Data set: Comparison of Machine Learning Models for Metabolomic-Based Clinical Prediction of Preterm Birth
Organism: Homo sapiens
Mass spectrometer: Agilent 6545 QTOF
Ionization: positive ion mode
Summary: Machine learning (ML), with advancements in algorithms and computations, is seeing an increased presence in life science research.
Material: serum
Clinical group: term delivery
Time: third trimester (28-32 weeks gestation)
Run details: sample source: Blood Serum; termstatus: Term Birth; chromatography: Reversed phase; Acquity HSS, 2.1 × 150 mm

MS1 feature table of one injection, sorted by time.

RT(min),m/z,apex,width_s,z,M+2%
3.36,124.007,4.3e2,3,-,-
3.36,445.241,4.2e2,3,-,-
3.36,324.141,3.3e2,2,-,-
3.36,367.149,1.2e3,6,-,-
3.36,367.182,1.1e3,6,-,-
3.36,334.173,8.0e2,3,-,-
3.36,277.115,7.1e2,7,-,-
3.36,351.152,6.5e2,4,-,-
3.36,267.131,6.3e2,4,-,-
3.36,103.528,5.1e2,3,-,-
3.36,167.002,4.3e2,3,-,-
3.36,245.099,3.4e2,5,-,-
3.37,225.109,1.1e3,5,-,-
3.37,171.099,9.2e2,3,-,-
3.37,293.090,4.3e2,3,-,-
3.37,167.013,3.7e2,3,-,-
3.37,69.495,3.4e2,2,-,-
3.37,208.064,3.1e2,3,-,-
3.37,485.357,1.9e3,4,1,-
3.37,202.107,9.0e2,3,-,-
3.37,163.034,6.3e2,4,-,-
3.37,395.177,5.2e2,9,-,-
3.37,289.125,4.4e2,4,-,-
3.37,521.334,3.5e2,2,-,-
3.38,184.097,1.1e3,3,-,-
3.38,425.188,7.0e2,2,-,-
3.38,211.143,6.5e2,3,-,-
3.38,170.081,4.8e2,4,-,-
3.38,69.994,4.5e2,8,-,-
3.39,260.149,1.3e3,4,-,-
3.39,249.156,3.9e2,1,-,-
3.39,111.080,3.4e2,8,-,-
3.39,321.142,1.4e3,3,-,-
3.39,299.159,8.3e2,3,-,-
3.39,437.311,5.9e2,3,-,-
3.39,316.162,4.5e2,2,-,-
3.40,223.108,1.8e3,4,-,-
3.40,156.102,4.5e2,5,-,-
3.40,287.110,6.3e2,4,-,-
3.40,267.169,5.2e2,4,-,-
3.40,323.100,5.1e2,3,-,-
3.40,120.080,4.9e2,6,-,-
3.41,239.148,1.5e3,3,-,-
3.41,139.051,6.8e2,3,-,-
3.41,253.155,3.4e2,4,-,-
3.41,102.091,3.4e2,2,-,-
3.41,233.090,3.2e2,2,-,-
3.41,256.175,5.9e2,2,-,-
3.42,223.144,6.9e2,3,-,-
3.42,87.028,5.8e2,3,-,-
3.42,89.060,4.6e2,2,-,-
3.42,73.065,6.7e2,3,-,-
3.42,569.291,4.4e2,2,-,-
3.42,133.051,3.4e2,3,-,-
3.42,126.091,3.3e2,2,-,-
3.43,219.053,1.2e3,3,-,-
3.43,144.102,6.1e2,4,-,-
3.43,180.064,5.4e2,5,-,-
3.43,205.044,4.6e2,3,-,-
3.43,151.036,4.5e2,10,-,-
3.43,548.379,4.3e2,8,-,-
3.43,259.048,3.3e2,3,-,-
3.43,115.075,3.3e2,3,-,-
3.43,107.541,3.2e2,2,-,-
3.43,111.044,1.7e3,3,-,-
3.43,167.002,1.7e3,3,-,-
3.43,104.517,5.2e2,2,-,-
3.44,241.154,5.6e2,3,-,-
3.45,117.102,1.1e3,3,-,-
3.45,346.173,4.5e2,4,-,-
3.45,395.236,4.4e2,9,-,-
3.46,203.054,2.0e3,3,-,-
3.46,200.128,1.9e3,3,-,-
3.46,390.199,1.8e3,3,1,-
3.46,542.294,1.7e3,2,1,-
3.46,478.251,1.5e3,3,1,-
3.46,441.331,1.3e3,3,-,-
3.46,160.076,6.0e2,3,-,-
3.46,693.365,4.0e2,2,-,-
3.46,115.054,3.7e2,2,-,-
3.46,275.109,1.4e3,4,-,-
3.46,249.061,1.1e3,4,-,-
3.46,379.183,1.1e3,3,-,-
3.46,302.147,7.0e2,3,-,-
3.46,289.049,5.1e2,3,-,-
3.46,250.105,4.2e2,2,-,-
3.47,130.065,1.3e3,3,-,-
3.47,143.072,8.7e2,4,-,-
3.47,270.095,6.3e2,3,-,-
3.47,142.064,6.0e2,3,-,-
3.47,117.057,5.1e2,3,-,-
3.47,409.189,5.0e2,3,-,-
3.47,122.026,3.7e2,2,-,-
3.47,217.067,5.4e2,3,-,-
3.47,91.054,4.6e2,3,-,-
3.47,335.090,3.8e2,2,-,-
3.48,394.232,1.7e3,12,-,-
3.48,301.125,1.8e3,4,-,-
3.48,515.283,7.3e2,3,-,-
3.48,235.105,6.0e2,4,-,-
3.48,256.115,4.8e2,5,-,-
3.49,237.109,5.3e2,5,-,-
3.49,88.509,4.0e2,7,-,-
3.50,200.090,1.1e3,4,-,-
3.50,373.191,6.5e2,15,-,-
3.50,161.065,4.1e2,2,-,-
3.50,464.235,4.1e2,6,-,-
3.50,114.091,1.5e3,3,-,-
3.50,299.112,5.6e2,3,-,-
3.51,197.128,4.1e2,5,-,-
3.51,321.096,3.6e2,2,-,-
3.51,185.114,1.4e3,3,-,-
3.51,269.099,6.7e2,14,-,-
3.51,297.094,4.2e2,4,-,-
3.51,91.504,3.4e2,7,-,-
3.52,172.052,6.0e2,4,-,-
3.52,259.114,3.5e2,2,-,-
3.52,193.084,1.3e3,4,-,-
3.53,281.112,1.1e3,3,-,-
3.53,237.159,9.8e2,3,-,-
3.53,236.128,8.8e2,4,-,-
3.53,173.107,5.9e2,4,-,-
3.53,397.305,5.7e2,3,-,-
3.53,90.976,4.4e2,4,-,-
3.53,255.083,3.7e2,2,-,-
3.54,253.154,5.0e2,3,-,-
3.54,177.050,3.6e2,5,-,-
3.55,445.241,1.7e3,4,1,-
3.55,199.058,8.4e2,3,-,-
3.55,189.123,3.8e2,2,-,-
3.55,102.091,3.8e2,3,-,-
3.55,388.183,3.4e2,4,-,-
3.55,271.115,1.4e3,4,-,-
3.55,167.067,7.7e2,4,-,-
3.55,213.073,3.8e2,3,-,-
3.56,242.107,4.5e2,5,-,-
3.56,231.169,4.5e2,3,-,-
3.56,337.173,9.0e2,4,-,-
3.56,97.991,5.5e2,5,-,-
3.56,693.366,4.5e2,4,-,-
3.56,325.125,3.9e2,3,-,-
3.56,283.165,3.6e2,3,-,-
3.57,131.036,2.0e3,4,-,-
3.57,261.064,1.6e3,4,-,-
3.57,448.240,9.9e2,4,-,-
3.57,106.027,5.5e2,3,-,-
3.57,85.012,4.7e2,4,-,-
3.57,95.049,4.7e2,3,-,-
3.57,335.156,4.4e2,7,-,-
3.57,238.107,4.0e2,11,-,-
3.57,321.061,3.8e2,2,-,-
3.57,226.015,1.7e3,3,-,-
3.57,299.079,1.3e3,3,-,-
3.57,96.521,1.2e3,4,-,-
3.57,210.044,1.1e3,4,-,-
3.57,193.045,4.8e2,4,-,-
3.57,575.302,4.7e2,3,-,-
3.57,237.004,4.6e2,3,-,-
3.57,56.964,4.1e2,4,-,-
3.57,243.021,3.9e2,5,-,-
3.57,195.149,3.6e2,2,-,-
3.57,195.040,3.6e2,2,-,-
3.57,291.132,3.4e2,3,-,-
3.58,289.125,9.6e2,4,-,-
3.58,617.314,9.1e2,6,1,-
3.58,582.297,7.5e2,3,-,-
3.58,215.023,6.5e2,4,-,-
3.58,379.133,6.2e2,2,-,-
3.58,138.091,3.5e2,4,-,-
3.58,545.293,1.8e3,5,1,-
3.58,187.096,1.6e3,3,-,-
3.58,433.212,5.6e2,5,-,-
3.58,268.116,4.3e2,4,-,-
3.58,185.079,4.2e2,7,-,-
3.58,165.138,3.7e2,3,-,-
3.58,126.039,3.6e2,3,-,-
3.58,69.495,3.2e2,5,-,-
3.59,209.128,1.8e3,3,-,-
3.59,184.169,1.5e3,3,-,-
3.59,103.590,9.0e2,3,-,-
3.59,148.113,4.6e2,3,-,-
3.59,56.049,4.6e2,2,-,-
3.59,180.063,4.2e2,2,-,-
3.59,126.593,3.9e2,2,-,-
3.59,224.592,3.9e2,4,-,-
3.59,122.031,3.2e2,3,-,-
3.59,168.100,8.2e2,4,-,-
3.59,128.107,5.5e2,3,-,-
3.60,410.227,1.2e3,7,-,-
3.60,245.099,1.0e3,8,-,-
3.60,263.079,3.2e2,2,-,-
3.61,158.118,1.8e3,3,-,-
3.61,182.080,1.5e3,4,-,-
3.61,225.073,1.3e3,4,-,-
3.61,200.128,7.2e2,3,-,-
3.61,132.102,1.7e3,4,-,-
3.61,106.041,5.2e2,5,-,-
3.61,216.123,3.9e2,2,-,-
3.61,112.112,3.8e2,1,-,-
3.62,219.110,2.0e3,3,-,-
